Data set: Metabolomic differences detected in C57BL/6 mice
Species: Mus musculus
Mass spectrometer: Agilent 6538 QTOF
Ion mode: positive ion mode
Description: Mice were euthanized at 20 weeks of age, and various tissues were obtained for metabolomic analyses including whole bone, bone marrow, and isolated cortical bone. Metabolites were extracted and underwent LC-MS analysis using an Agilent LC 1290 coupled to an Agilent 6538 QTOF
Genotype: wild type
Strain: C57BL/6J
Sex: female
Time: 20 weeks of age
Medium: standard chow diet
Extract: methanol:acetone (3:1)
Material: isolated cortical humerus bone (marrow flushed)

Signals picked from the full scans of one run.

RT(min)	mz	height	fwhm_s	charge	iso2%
6.86	783.561	3.3e3	16	-	-
6.86	383.161	2.9e3	11	-	-
6.86	780.536	2.8e3	15	-	-
6.86	838.542	2.4e3	31	-	-
6.86	469.809	1.7e3	10	-	-
6.86	453.164	1.4e3	5	-	-
6.88	352.126	3.7e3	8	-	-
6.88	502.323	3.5e3	8	-	-
6.88	660.228	2.8e3	10	-	-
6.88	195.929	1.9e3	38	-	-
6.88	933.535	1.6e3	15	-	-
6.88	361.177	1.4e3	19	-	-
6.90	203.145	6.5e3	26	-	-
6.90	118.907	5.7e3	40	-	-
6.90	295.655	3.8e3	10	-	-
6.90	312.630	3.6e3	10	-	-
6.90	164.925	2.6e3	16	-	-
6.90	675.290	2.6e3	8	-	-
6.90	245.133	1.5e3	11	-	-
6.90	258.107	1.4e3	10	-	-
6.93	612.312	7.0e3	8	-	-
6.93	601.850	6.4e3	7	-	-
6.93	311.628	6.3e3	10	-	-
6.93	302.620	4.5e3	8	-	-
6.93	622.249	4.1e3	11	-	-
6.93	339.195	3.5e3	15	-	-
6.93	1157.643	3.3e3	7	1	48
6.93	1111.658	2.6e3	8	1	-
6.93	1135.658	2.3e3	8	-	-
6.93	531.240	2.2e3	7	-	-
6.93	275.043	1.8e3	10	-	-
6.93	664.256	1.7e3	7	-	-
6.93	223.030	1.7e3	25	-	-
6.93	1133.638	1.4e3	7	-	-
6.95	362.109	9.1e3	10	1	-
6.95	289.646	7.8e3	7	-	-
6.95	1069.703	7.1e3	5	-	-
6.95	1113.674	6.8e3	5	1	-
6.95	267.261	6.1e3	12	-	-
6.95	1091.687	5.8e3	5	-	-
6.95	624.289	5.2e3	5	1	64
6.95	303.643	3.9e3	8	-	-
6.95	616.260	3.8e3	5	-	-
6.95	1089.675	2.9e3	5	-	-
6.95	1085.640	2.7e3	7	-	-
6.95	291.644	2.5e3	8	-	-
6.95	410.128	2.4e3	10	-	-
6.95	104.951	2.2e3	11	-	-
6.95	290.143	2.1e3	8	-	-
6.95	340.124	2.1e3	11	-	-
6.95	139.984	1.6e3	7	-	-
6.97	281.658	1.0e4	7	2	-
6.97	560.300	6.7e3	10	1	-
6.97	273.667	6.2e3	10	-	-
6.97	1067.688	4.3e3	5	-	-
6.97	166.128	4.0e3	14	-	-
6.97	631.321	3.5e3	7	-	-
6.97	1065.673	2.7e3	7	-	-
6.97	338.107	2.4e3	18	-	-
6.97	311.162	2.3e3	14	-	-
6.97	272.661	2.1e3	5	-	-
6.97	378.085	2.0e3	5	-	-
6.97	600.264	1.9e3	8	-	-
6.97	291.145	1.9e3	5	-	-
6.97	1087.655	1.6e3	5	-	-
6.97	127.971	1.4e3	16	-	-
7.00	1041.673	7.9e3	8	1	32
7.00	140.540	7.7e3	11	-	-
7.00	532.331	6.5e3	5	-	-
7.00	586.304	5.5e3	14	1	-
7.00	1019.687	4.7e3	7	1	-
7.00	280.649	3.1e3	5	-	-
7.00	559.296	2.5e3	8	-	-
7.00	1063.657	2.1e3	8	1	-
7.00	1061.639	1.4e3	5	-	-
7.00	858.508	1.4e3	23	-	-
7.02	596.257	9.8e3	7	-	-
7.02	111.940	8.3e3	40	-	-
7.02	576.275	8.3e3	7	-	-
7.02	316.021	8.1e3	10	-	-
7.02	275.626	7.3e3	7	-	-
7.02	148.529	6.7e3	10	-	-
7.02	603.292	6.3e3	5	-	-
7.02	259.652	6.0e3	8	2	-
7.02	280.073	5.9e3	15	-	-
7.02	523.796	5.5e3	5	-	-
7.02	558.285	5.3e3	10	-	-
7.02	1037.643	5.1e3	5	1	-
7.02	237.987	5.0e3	14	-	-
7.02	1039.661	4.0e3	7	-	-
7.02	313.029	3.9e3	11	-	-
7.02	156.517	3.6e3	7	-	-
7.02	279.642	3.3e3	8	-	-
7.02	578.273	3.2e3	8	-	-
7.02	282.014	3.0e3	11	-	-
7.02	310.028	3.0e3	11	-	-
7.02	837.536	2.8e3	29	-	-
7.02	315.026	2.6e3	11	-	-
7.02	834.588	2.0e3	27	-	-
7.02	141.043	1.8e3	10	-	-
7.04	478.320	8.7e3	25	-	-
7.04	516.301	7.3e3	7	1	-
7.04	515.306	7.2e3	5	-	-
7.04	580.281	6.2e3	8	-	-
7.04	598.255	4.9e3	8	-	-
7.04	111.510	4.7e3	7	-	-
7.04	459.241	4.6e3	8	-	-
7.04	597.268	3.5e3	10	-	-
7.04	434.301	2.7e3	20	-	-
7.04	258.638	1.6e3	10	-	-
7.06	482.314	7.1e3	5	-	-
7.06	111.513	4.3e3	14	-	-
7.06	532.363	3.4e3	8	-	-
7.06	379.249	2.2e3	15	-	-
7.06	104.954	2.1e3	10	-	-
7.06	162.943	1.9e3	15	-	-
7.06	296.050	1.7e3	11	-	-
7.09	245.013	3.2e3	23	-	-
7.09	193.923	2.4e3	19	-	-
7.09	584.327	2.3e3	10	-	-
7.09	398.339	2.2e3	10	-	-
7.11	509.370	7.5e3	7	-	-
7.11	530.351	6.5e3	7	-	-
7.11	490.283	3.8e3	7	-	-
7.11	748.516	1.5e3	15	-	-
7.13	111.943	7.2e3	11	-	-
7.13	102.951	6.6e3	155	-	-
7.13	425.224	5.9e3	5	-	-
7.13	623.864	5.8e3	7	2	-
7.13	385.274	2.5e3	38	-	-
7.13	437.190	2.0e3	29	-	-
7.13	177.918	1.6e3	8	-	-
7.13	132.928	1.6e3	50	-	-
7.13	789.530	1.4e3	8	-	-
7.15	506.353	5.8e3	8	1	-
7.15	152.901	4.8e3	50	-	-
7.15	634.331	4.4e3	8	2	-
7.15	705.582	2.8e3	18	-	-
7.15	484.364	2.6e3	7	-	-
7.18	146.064	7.2e3	20	-	-
7.18	236.076	6.5e3	15	-	-
7.18	110.941	3.2e3	57	-	-
7.18	193.928	2.3e3	10	-	-
7.18	268.638	2.2e3	7	-	-
7.18	413.304	2.2e3	49	-	-
7.18	426.810	1.7e3	16	-	-
7.20	154.129	6.9e3	14	-	-
7.20	198.121	6.3e3	22	-	-
7.20	371.259	5.1e3	34	-	-
7.20	417.216	2.3e3	10	-	-
7.20	219.080	1.5e3	10	-	-
7.20	288.014	1.5e3	18	-	-
7.22	128.960	4.5e3	95	-	-
7.22	453.164	3.0e3	35	-	-
7.22	176.113	3.0e3	14	-	-
7.22	117.957	2.4e3	64	-	-
7.22	290.013	1.4e3	5	-	-
7.25	426.315	5.0e3	46	-	-
7.25	133.036	4.7e3	16	-	-
7.25	161.101	2.4e3	20	-	-
7.27	108.957	2.2e3	12	-	-
7.27	413.806	2.1e3	31	-	-
7.27	925.501	2.1e3	68	-	-
7.27	238.997	2.0e3	16	-	-
7.27	414.747	1.9e3	19	-	-
7.27	810.591	1.7e3	29	-	-
7.27	387.256	1.6e3	16	-	-
7.29	115.960	5.9e3	41	-	-
7.29	453.157	2.0e3	33	-	-
7.29	198.934	1.4e3	14	-	-
7.31	439.900	7.9e3	7	3	-
7.31	114.955	6.6e3	33	-	-
7.31	645.875	5.4e3	7	2	-
7.31	427.321	4.2e3	41	-	-
7.31	217.103	4.2e3	23	-	-
7.31	371.762	2.6e3	27	-	-
7.31	656.846	2.5e3	5	-	-
7.31	837.676	2.5e3	12	-	-
7.31	163.966	2.3e3	15	-	-
7.31	129.933	2.1e3	22	-	-
7.31	438.245	2.0e3	10	-	-
7.31	128.140	1.7e3	56	-	-
7.34	147.087	6.0e3	121	-	-
7.34	176.118	2.5e3	18	-	-
7.34	151.126	1.8e3	10	-	-
7.34	425.805	1.8e3	15	-	-
7.34	398.756	1.5e3	11	-	-
7.34	246.857	1.4e3	18	-	-
7.34	222.854	1.4e3	8	-	-
7.36	413.311	2.2e3	11	-	-
7.36	305.154	2.2e3	11	-	-
7.36	762.588	1.4e3	25	-	-
7.38	111.943	6.6e3	12	-	-
7.38	186.100	1.8e3	19	-	-
7.38	106.062	1.4e3	41	-	-
7.40	215.119	2.2e3	49	-	-
7.40	385.779	1.4e3	8	-	-
7.43	463.252	2.6e3	35	-	-
7.43	295.188	2.4e3	125	-	-
7.43	210.850	1.6e3	45	-	-
